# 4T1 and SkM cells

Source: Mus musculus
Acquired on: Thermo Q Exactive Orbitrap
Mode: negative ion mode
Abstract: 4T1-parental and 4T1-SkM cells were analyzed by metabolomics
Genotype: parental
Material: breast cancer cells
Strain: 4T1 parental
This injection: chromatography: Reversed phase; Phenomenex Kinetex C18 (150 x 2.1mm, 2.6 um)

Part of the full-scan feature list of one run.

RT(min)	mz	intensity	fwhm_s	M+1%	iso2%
3.77	130.943	2.1e4	6	-	-
3.77	184.959	2.0e4	1	-	-
3.77	170.006	1.9e4	2	-	-
3.77	203.031	1.7e4	3	-	-
3.78	156.990	1.0e5	3	-	-
3.78	215.009	9.1e4	10	12	-
3.78	235.973	8.1e4	2	-	-
3.78	272.883	6.9e4	3	-	-
3.78	114.018	6.5e4	4	-	-
3.78	155.873	6.5e4	2	-	-
3.78	214.832	6.3e4	2	-	-
3.78	99.924	6.2e4	5	-	-
3.78	171.026	6.0e4	1	-	-
3.78	142.974	5.8e4	3	-	-
3.78	132.867	5.0e4	5	-	-
3.78	200.944	5.0e4	2	-	-
3.78	131.070	4.8e4	3	-	-
3.78	164.947	4.7e4	2	-	-
3.78	212.834	4.5e4	2	-	-
3.78	171.019	4.1e4	16	-	-
3.78	174.933	3.6e4	3	-	-
3.78	281.249	3.5e4	6	29	-
3.78	134.864	3.4e4	5	-	-
3.78	212.979	3.3e4	8	-	-
3.78	171.946	2.9e4	2	-	-
3.78	221.958	2.8e4	2	-	-
3.78	173.117	2.7e4	3	-	-
3.78	162.019	2.7e4	20	-	-
3.78	198.931	2.2e4	3	-	-
3.78	215.128	2.2e4	2	-	-
3.78	153.867	2.1e4	2	-	-
3.78	241.144	1.9e4	3	-	-
3.78	138.018	1.8e4	7	-	-
3.78	176.900	1.6e4	2	-	-
3.78	111.007	1.4e4	3	-	-
3.78	105.959	1.4e4	3	-	-
3.78	112.003	1.1e4	2	-	-
3.78	129.018	1.1e4	4	-	-
3.79	98.955	8.7e4	3	-	-
3.79	168.988	5.6e4	10	-	-
3.79	178.962	5.5e4	2	-	-
3.79	242.176	5.1e4	2	-	-
3.79	382.550	4.8e4	3	-	-
3.79	203.868	4.7e4	3	-	-
3.79	100.966	4.7e4	4	-	-
3.79	205.867	4.1e4	3	-	-
3.79	147.945	3.9e4	3	-	-
3.79	283.191	3.3e4	2	-	-
3.79	172.988	3.2e4	2	-	-
3.79	216.909	3.1e4	2	-	-
3.79	360.839	2.9e4	4	-	-
3.79	89.940	2.4e4	2	-	-
3.79	138.969	2.1e4	5	-	-
3.79	346.056	1.9e4	7	-	-
3.79	199.133	1.9e4	4	-	-
3.79	378.286	1.8e4	5	-	-
3.79	103.955	1.2e4	2	-	-
3.79	124.965	8.9e4	2	-	-
3.79	216.918	6.7e4	3	-	-
3.79	142.981	5.9e4	3	-	-
3.79	214.922	5.3e4	3	-	-
3.79	156.942	4.7e4	5	-	-
3.79	280.866	4.3e4	3	-	-
3.79	311.169	4.3e4	2	-	-
3.79	88.039	3.6e4	5	-	-
3.79	132.029	2.7e4	6	-	-
3.79	131.016	2.3e4	4	-	-
3.79	164.963	2.0e4	2	-	-
3.79	280.450	1.9e4	4	-	-
3.79	318.512	1.9e4	3	-	-
3.79	149.944	1.5e4	2	-	-
3.79	175.952	1.4e4	2	-	-
3.79	185.081	1.3e4	6	-	-
3.79	213.149	1.3e4	4	-	-
3.79	114.055	1.3e4	10	-	-
3.79	217.003	1.2e4	2	-	-
3.79	97.958	1.1e4	2	-	-
3.79	329.047	1.0e4	8	-	-
3.80	290.903	1.0e5	4	-	-
3.80	426.022	9.5e4	8	16	-
3.80	116.070	9.3e4	10	-	-
3.80	144.976	7.1e4	4	-	-
3.80	505.988	5.3e4	5	-	-
3.80	164.888	4.6e4	3	-	-
3.80	234.920	3.6e4	5	-	-
3.80	142.978	3.5e4	8	-	-
3.80	402.995	3.5e4	9	-	-
3.80	162.967	3.4e4	3	-	-
3.80	177.948	3.4e4	5	-	-
3.80	392.302	3.0e4	6	-	-
3.80	162.887	3.0e4	3	-	-
3.80	161.889	2.7e4	3	-	-
3.80	301.907	2.6e4	4	-	-
3.80	156.924	2.6e4	5	-	-
3.80	194.936	2.5e4	5	-	-
3.80	442.017	2.4e4	11	-	-
3.80	254.961	2.4e4	3	-	-
3.80	222.120	2.3e4	17	-	-
3.80	166.993	2.1e4	2	-	-
3.80	260.976	2.0e4	3	-	-
3.80	158.889	2.0e4	3	-	-
3.80	97.974	1.9e4	4	-	-
3.80	204.903	1.9e4	8	-	-
3.80	166.890	1.7e4	3	-	-
3.80	201.904	1.7e4	7	-	-
3.80	163.889	1.7e4	3	-	-
3.80	348.275	1.5e4	7	-	-
3.80	291.903	1.4e4	5	-	-
3.80	227.041	1.3e4	17	-	-
3.80	78.964	1.3e4	5	-	-
3.80	143.977	1.0e4	4	-	-
3.80	241.940	1.0e4	3	-	-
3.81	239.911	9.7e4	3	-	-
3.81	294.896	8.7e4	3	-	-
3.81	133.013	7.5e4	13	-	-
3.81	132.922	6.1e4	8	-	-
3.81	279.870	5.9e4	4	-	-
3.81	176.983	5.9e4	3	-	-
3.81	222.125	5.5e4	18	-	-
3.81	132.945	5.0e4	11	-	-
3.81	156.000	4.7e4	25	-	-
3.81	436.821	3.8e4	4	26	44
3.81	161.044	3.7e4	12	-	-
3.81	237.915	3.6e4	3	-	-
3.81	416.814	3.4e4	3	-	-
3.81	319.918	3.4e4	4	-	-
3.81	284.915	3.4e4	3	-	-
3.81	224.947	2.9e4	4	-	-
3.81	322.876	2.8e4	5	-	-
3.81	181.939	2.7e4	4	-	-
3.81	293.899	2.7e4	3	-	-
3.81	74.960	2.6e4	7	-	-
3.81	232.979	2.6e4	29	-	-
3.81	104.034	2.6e4	6	-	-
3.81	354.862	2.6e4	3	-	-
3.81	352.866	2.3e4	2	-	-
3.81	314.894	2.1e4	3	-	-
3.81	202.902	1.9e4	3	-	-
3.81	100.967	1.8e4	3	-	-
3.81	182.937	1.6e4	4	-	-
3.81	160.888	1.5e4	4	-	-
3.81	434.824	1.5e4	4	-	-
3.81	296.892	1.4e4	3	-	-
3.81	200.954	1.4e4	6	-	-
3.81	325.184	1.3e4	4	-	-
3.81	372.873	1.3e4	2	-	-
3.81	282.919	1.3e4	4	-	-
3.81	136.968	1.2e4	3	-	-
3.81	303.903	1.2e4	2	-	-
3.81	296.882	1.2e4	2	-	-
3.81	292.213	1.1e4	3	-	-
3.81	294.941	1.1e4	4	-	-
3.81	346.918	1.1e4	4	-	-
3.81	129.018	1.0e4	18	-	-
3.81	295.895	9.6e3	2	-	-
3.81	203.904	9.2e3	4	-	-
3.81	172.097	8.5e3	6	-	-
3.81	147.019	8.0e3	20	-	-
3.82	158.992	8.9e4	4	-	-
3.82	171.138	7.5e4	3	-	-
3.82	378.852	5.8e4	3	27	63
3.82	376.856	5.0e4	3	28	-
3.82	358.844	4.4e4	4	-	-
3.82	99.970	4.2e4	5	-	-
3.82	296.937	4.2e4	3	-	-
3.82	242.904	3.5e4	3	-	-
3.82	241.907	3.4e4	3	-	-
3.82	298.933	3.0e4	3	-	-
3.82	274.888	2.1e4	4	-	-
3.82	202.945	2.0e4	11	-	-
3.82	298.878	1.9e4	3	-	-
3.82	317.889	1.6e4	3	-	-
3.82	142.995	1.6e4	3	-	-
3.82	226.943	1.4e4	3	-	-
3.82	482.961	1.3e4	7	-	-
3.82	223.951	1.0e4	2	-	-
3.82	138.909	9.1e3	9	-	-
3.82	258.918	1.0e5	3	-	-
3.82	316.889	8.0e4	3	-	-
3.82	179.944	6.6e4	4	-	-
3.82	260.914	4.9e4	3	-	-
3.82	256.922	3.7e4	4	-	-
3.82	374.859	3.4e4	4	29	-
3.82	372.862	2.5e4	7	-	-
3.82	317.922	2.4e4	6	-	-
3.82	166.974	2.2e4	7	-	-
3.82	370.876	1.9e4	3	-	-
3.82	271.228	1.9e4	3	-	-
3.82	259.917	1.7e4	2	-	-
3.82	152.885	1.5e4	8	-	-
3.82	300.874	1.4e4	3	-	-
3.82	141.981	1.2e4	7	-	-
3.82	164.071	1.1e4	3	-	-
3.82	80.010	9.5e3	8	-	-
3.82	299.911	9.2e3	4	-	-
3.82	521.983	8.4e3	7	-	-
3.83	216.928	7.5e4	8	-	-
3.83	150.888	4.8e4	5	-	-
3.83	264.952	3.9e4	14	-	-
3.83	240.076	3.3e4	13	-	-
